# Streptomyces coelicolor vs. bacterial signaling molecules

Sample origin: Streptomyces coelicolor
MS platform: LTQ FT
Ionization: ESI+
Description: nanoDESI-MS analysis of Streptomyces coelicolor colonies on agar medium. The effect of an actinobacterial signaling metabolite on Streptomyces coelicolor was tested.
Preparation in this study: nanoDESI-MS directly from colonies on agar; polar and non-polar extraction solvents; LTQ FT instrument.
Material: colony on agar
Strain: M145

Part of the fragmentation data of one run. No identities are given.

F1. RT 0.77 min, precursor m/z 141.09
74.01 (708)
74.62 (491)
81.12 (93)
82.17 (45)
96.07 (999)
113.87 (110)
140.95 (44)

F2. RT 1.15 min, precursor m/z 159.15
73.96 (118)
98.83 (55)
111.97 (77)
112.94 (113)
114.06 (999)
114.91 (46)
131.86 (57)

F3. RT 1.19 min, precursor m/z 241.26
108.00 (27)
129.04 (154)
167.09 (30)
195.13 (143)
197.18 (149)
222.11 (618)
223.03 (999)
225.18 (28)

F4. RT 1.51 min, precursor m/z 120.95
57.97 (58)
58.92 (111)
73.92 (216)
101.87 (999)
103.03 (51)

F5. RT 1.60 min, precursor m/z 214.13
139.92 (556)
141.04 (33)
153.95 (999)
155.11 (114)

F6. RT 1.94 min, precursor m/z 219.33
73.87 (57)
117.03 (516)
118.01 (575)
119.14 (39)
129.96 (66)
131.87 (33)
132.99 (756)
135.04 (71)
140.12 (37)
140.72 (58)
161.07 (210)
162.14 (76)
175.10 (102)
176.08 (999)
177.14 (33)
182.06 (135)
186.14 (46)
200.10 (292)
201.09 (118)
202.18 (227)

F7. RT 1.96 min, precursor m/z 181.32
96.94 (37)
111.95 (24)
118.87 (999)
120.04 (53)
125.00 (28)
136.02 (65)
136.91 (161)
138.03 (32)
154.00 (126)
155.04 (42)
160.49 (213)
162.03 (41)
163.04 (177)
163.99 (61)
165.03 (79)
169.41 (76)

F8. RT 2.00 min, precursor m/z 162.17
82.95 (39)
94.91 (205)
118.03 (102)
133.04 (162)
134.91 (999)
135.99 (57)
144.96 (430)

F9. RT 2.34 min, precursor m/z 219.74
90.05 (37)
101.94 (239)
116.95 (356)
117.93 (999)
119.05 (711)
132.94 (153)
160.04 (290)
161.31 (33)
173.10 (76)
175.15 (85)
175.97 (388)
201.09 (486)
202.13 (240)

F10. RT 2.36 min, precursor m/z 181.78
96.99 (29)
118.86 (999)
120.01 (36)
135.96 (81)
137.03 (116)
153.07 (21)
154.02 (27)
155.04 (36)
160.42 (195)
163.01 (75)
164.11 (79)
164.91 (292)
168.03 (32)
169.43 (42)

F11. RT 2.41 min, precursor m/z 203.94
73.96 (576)
83.96 (21)
88.01 (30)
99.96 (190)
113.01 (74)
114.09 (35)
125.02 (128)
126.05 (55)
128.90 (35)
140.01 (40)
143.03 (565)
145.00 (34)
157.00 (25)
158.04 (74)
159.95 (77)
175.08 (83)
185.02 (999)
186.06 (312)
191.98 (116)

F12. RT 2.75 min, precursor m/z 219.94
101.99 (160)
116.98 (525)
117.98 (656)
119.02 (665)
125.95 (34)
132.99 (286)
150.05 (28)
160.03 (139)
161.06 (90)
168.50 (36)
174.96 (36)
176.04 (999)
201.00 (345)
201.95 (430)
203.23 (49)

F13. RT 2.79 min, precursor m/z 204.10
73.94 (488)
87.99 (35)
99.91 (243)
112.99 (121)
116.04 (43)
125.09 (101)
125.97 (71)
130.09 (26)
140.05 (40)
142.95 (555)
144.02 (32)
145.08 (26)
158.05 (70)
158.99 (31)
159.96 (60)
161.32 (45)
164.96 (21)
172.27 (22)
173.03 (44)
174.98 (50)
184.94 (999)
186.10 (280)
187.14 (28)
191.97 (141)

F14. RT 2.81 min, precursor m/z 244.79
111.99 (27)
117.91 (239)
120.01 (131)
129.06 (59)
130.09 (31)
147.04 (145)
156.00 (302)
168.01 (32)
168.92 (61)
170.04 (33)
181.07 (496)
184.09 (21)
185.14 (166)
186.95 (21)
197.05 (82)
200.11 (394)
201.15 (69)
209.05 (48)
214.10 (33)
215.10 (42)
217.13 (319)
226.03 (563)
227.06 (999)
228.15 (176)

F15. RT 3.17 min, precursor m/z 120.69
57.95 (53)
58.93 (107)
60.00 (30)
73.82 (304)
101.90 (999)
102.98 (98)

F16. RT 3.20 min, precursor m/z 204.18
73.95 (664)
75.00 (38)
88.08 (38)
99.98 (227)
112.96 (84)
113.96 (21)
116.14 (20)
125.13 (153)
126.08 (81)
142.88 (564)
144.10 (42)
158.06 (53)
159.96 (50)
162.00 (45)
171.04 (20)
172.14 (26)
175.09 (36)
185.04 (999)
186.06 (357)
187.05 (22)
191.98 (144)
194.18 (38)

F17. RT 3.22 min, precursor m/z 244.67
112.01 (79)
118.00 (223)
120.01 (205)
129.06 (38)
147.09 (178)
155.26 (27)
155.94 (265)
158.01 (29)
167.96 (35)
169.00 (49)
170.03 (43)
181.08 (345)
184.10 (49)
185.00 (205)
197.05 (58)
200.05 (386)
201.17 (61)
209.23 (20)
217.11 (380)
226.04 (459)
227.14 (999)
228.23 (158)

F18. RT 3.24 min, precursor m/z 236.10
110.00 (90)
118.05 (999)
118.99 (39)
132.02 (45)
137.91 (23)
148.98 (23)
162.00 (102)
165.95 (197)
189.98 (35)
207.05 (118)
217.09 (35)

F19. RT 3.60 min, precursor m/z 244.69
112.04 (110)
114.00 (22)
117.97 (262)
120.02 (160)
129.09 (39)
147.00 (214)
155.93 (304)
168.00 (38)
168.97 (58)
170.09 (26)
181.04 (500)
184.16 (42)
185.09 (147)
196.86 (57)
200.03 (468)
202.96 (29)
208.94 (55)
214.40 (74)
217.03 (332)
226.08 (488)
227.00 (999)
228.06 (192)

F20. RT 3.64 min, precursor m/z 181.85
97.04 (30)
118.92 (999)
119.93 (59)
125.02 (43)
136.00 (140)
137.00 (100)
152.05 (24)
160.63 (69)
163.04 (36)
164.12 (32)
164.93 (453)
169.51 (29)

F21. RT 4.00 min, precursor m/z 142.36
74.00 (65)
75.00 (174)
95.99 (80)
97.10 (999)
100.91 (337)
124.88 (28)

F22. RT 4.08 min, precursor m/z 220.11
149.09 (144)
151.12 (123)
177.00 (999)
178.09 (129)

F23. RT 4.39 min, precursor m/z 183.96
65.08 (22)
66.80 (29)
84.99 (21)
97.18 (30)
104.06 (43)
105.29 (21)
109.13 (117)
111.92 (33)
114.05 (21)
123.00 (26)
124.81 (193)
137.14 (108)
137.93 (37)
138.99 (38)
152.81 (21)
155.09 (59)
164.98 (999)
165.93 (426)
167.01 (89)
168.08 (35)
174.09 (38)

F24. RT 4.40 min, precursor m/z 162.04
59.83 (999)
83.86 (714)
84.99 (78)
89.96 (186)
101.01 (70)
101.92 (246)
102.80 (762)
113.18 (22)
114.98 (241)
115.96 (37)
118.02 (43)
118.90 (27)
130.02 (156)
132.89 (341)
134.02 (27)
139.00 (22)
142.92 (716)
143.92 (763)
145.08 (42)
152.00 (42)
153.04 (22)

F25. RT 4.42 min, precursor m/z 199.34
137.88 (65)
153.05 (20)
154.04 (999)
155.03 (203)
163.96 (23)
170.11 (21)
179.98 (53)
180.97 (546)
181.99 (68)
183.03 (98)

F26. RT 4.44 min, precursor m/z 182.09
83.95 (36)
98.96 (33)
124.98 (52)
126.92 (67)
137.01 (166)
137.85 (353)
138.96 (38)
141.10 (25)
153.05 (181)
153.89 (999)
155.01 (520)
163.01 (39)

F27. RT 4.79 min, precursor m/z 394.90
119.98 (37)
134.04 (22)
161.05 (66)
175.09 (57)
219.22 (27)
222.07 (32)
224.12 (21)
226.13 (20)
232.20 (49)
238.15 (279)
239.12 (204)
240.11 (45)
252.12 (201)
253.08 (142)
254.15 (33)
280.10 (21)
295.20 (24)
296.20 (30)
308.19 (30)
336.25 (25)
361.26 (21)
362.31 (80)
363.28 (34)
376.26 (22)
377.29 (96)
378.26 (126)
379.29 (999)
380.26 (247)

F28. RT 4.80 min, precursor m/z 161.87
59.82 (943)
83.99 (427)
84.86 (43)
90.05 (48)
102.02 (260)
102.95 (909)
114.89 (188)
116.00 (21)
131.08 (97)
132.00 (145)
133.01 (999)
135.09 (134)
139.73 (23)
142.95 (538)
144.01 (422)
152.09 (93)

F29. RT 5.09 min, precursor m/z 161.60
59.90 (732)
83.95 (690)
90.00 (92)
102.05 (50)
102.89 (639)
112.98 (86)
114.99 (293)
130.42 (150)
132.98 (999)
134.00 (24)
135.09 (21)
143.02 (928)
143.99 (799)
145.09 (21)
146.09 (20)
151.57 (349)

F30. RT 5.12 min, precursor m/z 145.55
59.99 (55)
86.05 (30)
86.99 (69)
96.93 (553)
97.98 (80)
98.89 (196)
101.01 (139)
103.00 (89)
105.86 (30)
118.09 (42)
123.49 (25)
127.87 (999)
128.95 (76)
130.13 (34)
